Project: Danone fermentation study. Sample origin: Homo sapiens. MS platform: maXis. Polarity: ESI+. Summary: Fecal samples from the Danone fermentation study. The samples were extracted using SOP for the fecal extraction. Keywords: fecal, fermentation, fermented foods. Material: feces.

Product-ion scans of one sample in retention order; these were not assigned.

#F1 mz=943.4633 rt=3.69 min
mz,intensity
199.074,7
211.076,16
213.089,4
223.075,16
224.079,3
237.092,16
238.095,5
251.105,16
252.110,5
261.127,6
279.138,82
280.141,17
297.148,100
298.152,23
315.159,55
316.164,12
629.311,21
630.313,10

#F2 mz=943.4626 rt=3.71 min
mz,intensity
199.075,9
211.071,8
223.077,13
237.089,10
250.102,8
251.105,10
279.136,69
280.145,16
297.148,100
298.151,25
315.159,47
316.160,12
555.249,17
556.251,8
573.259,7
610.281,7
629.309,20
630.316,12

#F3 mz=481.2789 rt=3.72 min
mz,intensity
145.100,11
149.027,11
151.870,11
241.121,16
251.163,12
285.153,20
323.125,13
335.105,14
340.126,11
341.055,12
367.221,12
403.242,11
445.254,15
461.367,11
463.270,41
478.237,13
479.168,12
481.284,100

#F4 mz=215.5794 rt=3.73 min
mz,intensity
143.024,18
143.100,5
152.030,26
153.030,5
161.038,12
170.031,5
175.041,9
179.053,8
180.065,6
181.067,7
184.045,79
184.187,5
193.052,46
194.071,7
202.028,5
202.058,100
203.061,8
204.081,5

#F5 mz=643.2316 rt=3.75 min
mz,intensity
211.076,22
212.080,5
275.107,4
297.043,5
311.127,5
315.055,4
330.101,72
331.103,7
332.098,8
333.110,100
334.112,15
337.077,4
337.105,6
367.088,6
485.162,45
485.665,30
486.165,16
487.166,5

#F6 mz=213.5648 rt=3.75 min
mz,intensity
83.082,60
99.042,55
105.032,42
134.018,33
135.115,70
136.120,63
150.061,100
152.032,97
156.036,35
156.110,39
159.034,38
175.039,37
183.028,56
184.048,70
184.082,76
193.053,74
194.070,75
202.052,90

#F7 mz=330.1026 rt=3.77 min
mz,intensity
105.033,6
125.015,6
149.060,100
149.100,7
150.064,8
183.080,9
184.052,8
211.077,19
225.094,7
251.087,7
285.043,9
287.060,7
293.119,8
295.205,6
306.068,6
311.128,13
315.052,10
330.102,44

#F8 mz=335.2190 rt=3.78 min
mz,intensity
105.033,14
149.060,12
150.064,30
193.055,18
221.090,12
229.066,12
261.120,13
266.084,15
277.180,29
279.077,13
281.075,15
310.095,12
315.053,13
317.121,11
324.127,21
333.109,59
333.164,12
335.221,100

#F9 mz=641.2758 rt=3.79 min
mz,intensity
277.120,20
285.163,24
301.158,22
343.165,30
344.172,66
468.247,91
469.254,41
487.186,55
505.196,32
569.231,39
587.242,57
588.247,36
593.332,100
594.343,29
605.252,36
606.262,25
623.262,24
639.375,61

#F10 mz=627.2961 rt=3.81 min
mz,intensity
211.075,28
235.072,19
237.091,18
247.111,25
261.129,28
276.113,17
277.120,100
278.127,45
293.116,36
513.208,15
537.242,15
538.248,15
555.256,57
556.254,40
573.260,95
574.269,28
591.271,29
609.285,19

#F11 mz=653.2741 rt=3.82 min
mz,intensity
194.077,6
229.085,9
235.077,10
241.084,10
289.122,16
290.123,8
303.138,7
307.130,9
325.104,7
325.141,11
337.104,100
338.108,24
357.152,13
426.180,9
531.221,6
599.233,13
617.251,26
635.262,8

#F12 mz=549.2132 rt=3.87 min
mz,intensity
113.062,10
133.969,9
176.087,12
193.085,14
215.026,10
233.070,10
281.080,10
281.118,54
300.176,14
301.197,10
323.129,23
324.136,13
331.062,14
337.105,100
338.110,34
365.141,9
424.258,23
547.332,30

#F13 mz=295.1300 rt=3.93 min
mz,intensity
105.032,72
179.002,89
194.060,55
197.012,65
199.117,42
203.087,51
207.082,69
208.089,44
211.080,69
215.024,100
217.096,44
249.128,51
251.105,91
259.108,93
275.199,78
277.127,89
279.146,49
293.210,59

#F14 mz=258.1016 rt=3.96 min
mz,intensity
105.034,30
117.087,4
118.094,5
160.987,4
163.075,38
164.079,24
177.071,8
179.001,26
191.059,6
197.013,38
197.083,24
198.016,6
206.085,21
209.068,4
215.024,65
239.129,4
240.130,7
258.101,100

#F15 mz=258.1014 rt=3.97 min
mz,intensity
105.033,19
106.035,6
117.091,10
145.068,5
160.992,12
163.076,23
164.077,17
166.056,5
179.002,25
191.059,7
197.013,48
197.084,46
206.087,19
209.068,7
215.023,58
216.026,5
240.132,5
258.102,100

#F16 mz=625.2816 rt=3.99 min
mz,intensity
235.076,11
275.110,12
277.122,15
469.176,10
487.192,23
513.207,18
535.226,13
553.236,60
554.239,20
555.246,16
571.247,100
572.251,33
573.260,21
574.269,11
589.258,43
590.263,15
591.273,14
607.265,23

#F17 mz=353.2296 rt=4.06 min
mz,intensity
93.072,2
119.089,2
126.099,2
163.069,2
175.109,3
213.050,2
221.126,3
227.181,2
235.115,2
287.120,2
299.186,2
303.878,2
309.114,2
334.116,2
351.174,4
351.211,10
351.256,3
353.229,100

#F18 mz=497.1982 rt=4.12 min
mz,intensity
95.051,2
117.071,3
129.068,3
137.057,2
139.071,3
157.102,3
175.111,5
210.112,2
259.093,66
260.099,11
261.039,3
261.109,100
262.115,8
283.164,3
377.155,6
437.177,6
439.186,4
497.200,52

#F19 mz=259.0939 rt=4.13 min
mz,intensity
259.015,1
259.094,100

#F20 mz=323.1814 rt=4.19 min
mz,intensity
106.078,9
135.079,6
145.070,7
147.046,9
160.834,8
162.186,10
173.055,7
175.102,7
179.006,11
197.011,7
215.012,7
236.081,7
245.144,7
256.053,7
286.254,10
292.146,7
313.093,10
323.180,100

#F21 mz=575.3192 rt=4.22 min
mz,intensity
112.042,3
129.992,3
141.016,3
149.870,3
173.064,3
235.730,3
259.096,5
261.110,55
262.115,12
337.106,100
338.071,3
338.112,15
339.102,3
365.133,19
366.141,5
417.193,5
521.292,3
575.317,3

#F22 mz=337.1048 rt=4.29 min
mz,intensity
105.040,1
125.107,1
134.948,1
154.134,1
166.138,1
207.097,1
226.152,3
242.042,1
261.190,1
297.113,1
335.179,2
335.219,2
337.105,100

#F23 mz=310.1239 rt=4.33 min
mz,intensity
82.991,5
100.022,52
116.015,42
118.032,36
139.049,4
166.956,100
167.959,6
168.957,4
184.966,14
197.996,10
223.020,26
254.061,20
275.201,5
279.084,8
293.211,8
308.191,8
308.228,4
310.123,32

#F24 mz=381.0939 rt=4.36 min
mz,intensity
98.974,7
99.039,7
110.051,9
225.096,7
227.156,7
233.073,28
234.084,8
240.031,8
269.177,6
281.145,7
282.150,7
291.166,8
310.668,9
339.100,16
346.231,7
352.658,8
379.224,13
381.098,100

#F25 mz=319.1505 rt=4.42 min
mz,intensity
79.052,8
85.063,8
119.087,13
125.023,8
149.058,22
150.077,14
165.090,10
169.059,10
181.074,8
197.111,10
237.017,9
245.050,8
261.103,8
274.151,9
309.127,16
317.160,8
317.192,10
319.154,100

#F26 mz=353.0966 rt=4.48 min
mz,intensity
107.079,2
137.056,3
148.018,2
151.115,3
152.113,2
161.130,2
165.078,2
192.138,2
196.050,2
227.067,2
244.062,2
271.211,3
323.129,2
339.064,2
342.182,2
351.177,3
351.208,4
353.098,100

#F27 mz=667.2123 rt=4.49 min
mz,intensity
120.085,3
167.112,4
176.969,4
233.136,4
259.139,3
263.205,4
295.134,4
312.696,5
325.087,4
335.217,4
337.065,7
337.105,72
338.110,6
353.100,100
353.179,4
354.104,27
367.195,4
549.231,6

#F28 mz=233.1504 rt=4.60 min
mz,intensity
81.078,17
105.030,29
131.088,11
142.075,13
145.015,10
161.037,15
165.074,9
171.141,8
190.961,10
199.051,8
205.051,14
220.809,12
233.150,100

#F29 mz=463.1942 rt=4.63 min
mz,intensity
127.115,2
136.082,2
145.099,2
149.057,3
149.136,3
163.146,2
173.140,2
211.075,2
218.977,3
268.124,3
276.088,2
309.255,2
347.108,15
371.088,2
442.310,2
461.236,3
461.288,5
463.194,100

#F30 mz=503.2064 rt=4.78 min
mz,intensity
179.073,11
183.146,11
205.124,15
237.087,13
261.105,15
262.111,14
265.115,16
277.107,11
293.118,19
319.302,12
341.207,11
485.204,16
485.325,11
500.687,13
501.234,13
501.274,19
501.311,21
503.204,100
